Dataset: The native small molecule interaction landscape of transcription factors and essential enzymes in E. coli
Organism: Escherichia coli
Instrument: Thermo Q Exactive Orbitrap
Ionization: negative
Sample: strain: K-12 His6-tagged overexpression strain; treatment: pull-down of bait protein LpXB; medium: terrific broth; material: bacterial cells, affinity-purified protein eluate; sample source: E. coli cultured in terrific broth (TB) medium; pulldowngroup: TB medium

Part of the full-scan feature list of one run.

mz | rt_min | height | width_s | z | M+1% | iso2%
295.818 | 0.95 | 1.5e5 | 12 | - | - | -
270.932 | 0.97 | 9.9e5 | 6 | - | - | -
170.081 | 0.97 | 9.4e5 | 8 | - | - | -
205.932 | 0.97 | 8.9e5 | 6 | - | - | -
253.072 | 0.97 | 7.8e5 | 6 | - | - | -
180.925 | 0.97 | 6.6e5 | 6 | - | - | -
273.920 | 0.97 | 5.2e5 | 5 | - | - | -
183.950 | 0.97 | 4.6e5 | 6 | - | - | -
208.920 | 0.97 | 3.9e5 | 5 | - | - | -
118.950 | 0.97 | 3.9e5 | 8 | - | - | -
277.129 | 0.97 | 3.3e5 | 6 | - | - | -
126.091 | 0.97 | 3.3e5 | 8 | - | - | -
248.913 | 0.97 | 3.2e5 | 6 | - | - | -
247.922 | 0.97 | 3.1e5 | 5 | - | - | -
186.938 | 0.97 | 2.9e5 | 6 | - | - | -
207.929 | 0.97 | 2.9e5 | 5 | - | - | -
151.039 | 0.97 | 2.5e5 | 12 | - | - | -
131.070 | 0.97 | 2.5e5 | 15 | - | - | -
182.922 | 0.97 | 2.4e5 | 8 | - | - | -
381.119 | 0.97 | 2.4e5 | 6 | - | - | -
164.955 | 0.97 | 2.1e5 | 31 | - | - | -
228.124 | 0.97 | 1.9e5 | 8 | - | - | -
140.932 | 0.97 | 1.7e5 | 6 | - | - | -
116.971 | 0.97 | 1.6e5 | 5 | - | - | -
259.119 | 0.97 | 1.5e5 | 7 | - | - | -
121.028 | 0.99 | 2.0e6 | 12 | 1 | 9 | -
245.925 | 0.99 | 9.9e5 | 7 | - | - | -
123.901 | 0.99 | 9.4e5 | 9 | - | - | -
286.890 | 0.99 | 7.5e5 | 6 | - | - | -
311.897 | 0.99 | 7.1e5 | 6 | - | - | -
310.924 | 0.99 | 6.4e5 | 6 | - | - | -
351.889 | 0.99 | 6.0e5 | 6 | - | - | -
352.862 | 0.99 | 6.0e5 | 6 | - | - | -
376.896 | 0.99 | 5.7e5 | 6 | - | - | -
417.861 | 0.99 | 4.6e5 | 7 | - | - | -
416.888 | 0.99 | 4.6e5 | 6 | - | - | -
564.790 | 0.99 | 3.9e5 | 7 | - | - | -
246.898 | 0.99 | 3.8e5 | 5 | - | - | -
523.825 | 0.99 | 3.5e5 | 6 | - | - | -
125.899 | 0.99 | 3.4e5 | 7 | - | - | -
314.885 | 0.99 | 3.3e5 | 5 | - | - | -
392.855 | 0.99 | 3.2e5 | 7 | - | - | -
498.819 | 0.99 | 3.2e5 | 6 | - | - | -
458.826 | 0.99 | 3.1e5 | 8 | - | - | -
335.931 | 0.99 | 3.1e5 | 5 | - | - | -
223.943 | 0.99 | 3.0e5 | 7 | - | - | -
220.918 | 0.99 | 2.9e5 | 6 | - | - | -
375.923 | 0.99 | 2.8e5 | 5 | - | - | -
313.912 | 0.99 | 2.7e5 | 5 | - | - | -
379.884 | 0.99 | 2.6e5 | 6 | - | - | -
710.747 | 0.99 | 2.6e5 | 12 | - | - | -
457.854 | 0.99 | 2.5e5 | 8 | - | - | -
419.877 | 0.99 | 2.4e5 | 5 | - | - | -
604.783 | 0.99 | 2.3e5 | 19 | - | - | -
288.887 | 0.99 | 2.3e5 | 6 | - | - | -
166.993 | 0.99 | 2.2e5 | 11 | - | - | -
152.977 | 0.99 | 2.1e5 | 13 | - | - | -
354.878 | 0.99 | 2.1e5 | 5 | - | - | -
313.894 | 0.99 | 2.0e5 | 5 | - | - | -
248.949 | 0.99 | 1.8e5 | 5 | - | - | -
354.859 | 0.99 | 1.8e5 | 5 | - | - | -
127.896 | 0.99 | 1.8e5 | 6 | - | - | -
107.007 | 1.01 | 3.1e6 | 8 | - | - | -
277.972 | 1.01 | 2.6e6 | 7 | - | - | -
280.960 | 1.01 | 1.6e6 | 8 | - | - | -
229.977 | 1.01 | 1.0e6 | 11 | - | - | -
448.935 | 1.01 | 6.6e5 | 7 | - | - | -
294.976 | 1.01 | 6.6e5 | 8 | - | - | -
342.971 | 1.01 | 6.3e5 | 6 | - | - | -
109.996 | 1.01 | 6.1e5 | 9 | - | - | -
212.000 | 1.01 | 4.5e5 | 7 | - | - | -
334.968 | 1.01 | 4.5e5 | 7 | - | - | -
385.952 | 1.01 | 4.0e5 | 7 | - | - | -
297.964 | 1.01 | 3.6e5 | 7 | - | - | -
378.922 | 1.01 | 3.1e5 | 12 | - | - | -
345.959 | 1.01 | 3.1e5 | 7 | - | - | -
670.755 | 1.01 | 2.9e5 | 20 | - | - | -
124.011 | 1.01 | 2.8e5 | 7 | - | - | -
323.941 | 1.01 | 2.7e5 | 9 | - | - | -
988.645 | 1.01 | 2.6e5 | 19 | - | - | -
337.957 | 1.01 | 2.5e5 | 7 | - | - | -
776.718 | 1.01 | 2.4e5 | 12 | - | - | -
563.818 | 1.01 | 2.3e5 | 5 | - | - | -
164.977 | 1.01 | 2.3e5 | 13 | - | - | -
735.754 | 1.01 | 2.3e5 | 8 | - | - | -
841.718 | 1.01 | 2.2e5 | 5 | - | - | -
629.790 | 1.01 | 2.2e5 | 8 | - | - | -
669.782 | 1.01 | 2.1e5 | 5 | - | - | -
454.912 | 1.01 | 2.0e5 | 7 | - | - | -
516.923 | 1.01 | 1.8e5 | 5 | - | - | -
252.965 | 1.03 | 5.7e6 | 9 | - | - | -
318.937 | 1.03 | 4.6e6 | 9 | - | - | -
212.972 | 1.03 | 3.9e6 | 11 | - | - | -
255.954 | 1.03 | 2.7e6 | 10 | - | - | -
423.929 | 1.03 | 2.2e6 | 8 | - | - | -
317.964 | 1.03 | 2.2e6 | 7 | - | - | -
383.936 | 1.03 | 2.1e6 | 8 | - | - | -
215.961 | 1.03 | 2.0e6 | 12 | - | - | -
426.917 | 1.03 | 1.3e6 | 9 | - | - | -
489.900 | 1.03 | 1.3e6 | 8 | - | - | -
269.969 | 1.03 | 1.2e6 | 9 | - | - | -
386.924 | 1.03 | 1.1e6 | 8 | - | - | -
320.953 | 1.03 | 9.7e5 | 8 | - | - | -
335.941 | 1.03 | 8.9e5 | 10 | - | - | -
529.893 | 1.03 | 8.4e5 | 8 | - | - | -
147.973 | 1.03 | 8.1e5 | 12 | - | - | -
488.928 | 1.03 | 7.8e5 | 7 | - | - | -
382.963 | 1.03 | 7.4e5 | 6 | - | - | -
168.972 | 1.03 | 7.1e5 | 27 | - | - | -
595.865 | 1.03 | 7.1e5 | 8 | - | - | -
375.934 | 1.03 | 7.0e5 | 10 | - | - | -
182.988 | 1.03 | 6.3e5 | 13 | - | - | -
491.916 | 1.03 | 5.6e5 | 7 | - | - | -
451.924 | 1.03 | 5.5e5 | 7 | - | - | -
440.933 | 1.03 | 5.3e5 | 8 | - | - | -
463.921 | 1.03 | 5.2e5 | 7 | - | - | -
400.940 | 1.03 | 5.1e5 | 8 | - | - | -
218.949 | 1.03 | 5.0e5 | 15 | - | - | -
532.882 | 1.03 | 4.9e5 | 9 | - | - | -
283.949 | 1.03 | 4.8e5 | 8 | - | - | -
598.853 | 1.03 | 4.5e5 | 8 | - | - | -
554.899 | 1.03 | 4.4e5 | 7 | - | - | -
338.929 | 1.03 | 4.2e5 | 12 | - | - | -
232.965 | 1.03 | 4.1e5 | 13 | - | - | -
635.857 | 1.03 | 4.0e5 | 6 | - | - | -
638.846 | 1.03 | 3.8e5 | 8 | - | - | -
272.958 | 1.03 | 3.4e5 | 10 | - | - | -
389.913 | 1.03 | 3.2e5 | 8 | - | - | -
429.905 | 1.03 | 3.2e5 | 9 | - | - | -
701.829 | 1.03 | 3.0e5 | 6 | - | - | -
557.888 | 1.03 | 2.9e5 | 6 | - | - | -
704.818 | 1.03 | 2.9e5 | 6 | - | - | -
465.939 | 1.03 | 2.7e5 | 7 | - | - | -
741.821 | 1.03 | 2.6e5 | 6 | - | - | -
594.892 | 1.03 | 2.4e5 | 6 | - | - | -
443.921 | 1.03 | 2.3e5 | 7 | - | - | -
403.929 | 1.03 | 2.3e5 | 7 | - | - | -
505.932 | 1.03 | 2.2e5 | 7 | - | - | -
597.881 | 1.03 | 2.1e5 | 6 | - | - | -
744.810 | 1.03 | 2.1e5 | 6 | - | - | -
468.928 | 1.03 | 2.1e5 | 5 | - | - | -
865.762 | 1.03 | 2.0e5 | 7 | - | - | -
612.867 | 1.03 | 1.9e5 | 6 | - | - | -
494.905 | 1.03 | 1.8e5 | 5 | - | - | -
198.983 | 1.03 | 1.6e5 | 8 | - | - | -
358.930 | 1.05 | 4.2e6 | 9 | - | - | -
424.901 | 1.05 | 2.9e6 | 10 | - | - | -
361.918 | 1.05 | 1.7e6 | 12 | - | - | -
570.858 | 1.05 | 1.2e6 | 8 | - | - | -
636.830 | 1.05 | 1.1e6 | 8 | - | - | -
848.759 | 1.05 | 7.6e5 | 7 | - | - | -
742.795 | 1.05 | 7.4e5 | 8 | - | - | -
676.823 | 1.05 | 7.2e5 | 8 | - | - | -
492.889 | 1.05 | 7.0e5 | 9 | - | - | -
292.958 | 1.05 | 6.3e5 | 9 | - | - | -
995.688 | 1.05 | 5.4e5 | 8 | - | - | -
469.171 | 1.05 | 5.3e5 | 7 | - | - | -
112.984 | 1.05 | 5.2e5 | 14 | - | - | -
127.000 | 1.05 | 3.4e5 | 12 | - | - | -
730.777 | 1.05 | 3.4e5 | 7 | - | - | -
430.878 | 1.05 | 3.2e5 | 15 | - | - | -
283.118 | 1.05 | 2.8e5 | 7 | - | - | -
489.140 | 1.05 | 2.6e5 | 6 | - | - | -
954.724 | 1.05 | 2.5e5 | 8 | - | - | -
242.176 | 1.05 | 2.5e5 | 8 | - | - | -
800.722 | 1.05 | 2.2e5 | 18 | - | - | -
295.946 | 1.05 | 2.2e5 | 10 | - | - | -
693.826 | 1.05 | 2.2e5 | 9 | - | - | -
546.897 | 1.05 | 2.1e5 | 5 | - | - | -
909.712 | 1.05 | 2.1e5 | 12 | 2 | 126 | -
250.108 | 1.05 | 2.1e5 | 9 | - | - | -
449.202 | 1.05 | 1.8e5 | 5 | - | - | -
972.679 | 1.05 | 1.7e5 | 12 | - | - | -
140.107 | 1.05 | 1.6e5 | 11 | - | - | -
906.685 | 1.05 | 1.6e5 | 12 | - | - | -
138.998 | 1.05 | 1.6e5 | 7 | - | - | -
1060.688 | 1.05 | 1.6e5 | 5 | - | - | -
175.036 | 1.05 | 1.5e5 | 5 | - | - | -
509.893 | 1.05 | 1.4e5 | 7 | - | - | -
135.044 | 1.07 | 2.2e7 | 9 | 1 | 8 | -
321.925 | 1.07 | 2.1e6 | 10 | - | - | -
464.894 | 1.07 | 2.1e6 | 9 | - | - | -
143.106 | 1.07 | 2.0e6 | 10 | 1 | 9 | -
571.831 | 1.07 | 1.8e6 | 12 | 1 | 7 | -
530.866 | 1.07 | 1.7e6 | 9 | - | - | -
427.889 | 1.07 | 1.4e6 | 10 | - | - | -
611.823 | 1.07 | 1.4e6 | 9 | - | - | -
677.795 | 1.07 | 1.2e6 | 9 | - | - | -
157.122 | 1.07 | 1.1e6 | 14 | - | - | -
717.788 | 1.07 | 1.1e6 | 9 | - | - | -
823.752 | 1.07 | 1.1e6 | 10 | - | - | -
310.935 | 1.07 | 1.0e6 | 18 | - | - | -
783.759 | 1.07 | 9.9e5 | 8 | 1 | 16 | -
144.974 | 1.07 | 9.4e5 | 18 | - | - | -
467.882 | 1.07 | 8.6e5 | 12 | - | - | -
533.854 | 1.07 | 8.2e5 | 10 | - | - | -
398.922 | 1.07 | 7.1e5 | 9 | - | - | -
639.819 | 1.07 | 6.6e5 | 8 | - | - | -
150.961 | 1.07 | 6.0e5 | 18 | - | - | -
573.847 | 1.07 | 5.8e5 | 9 | - | - | -
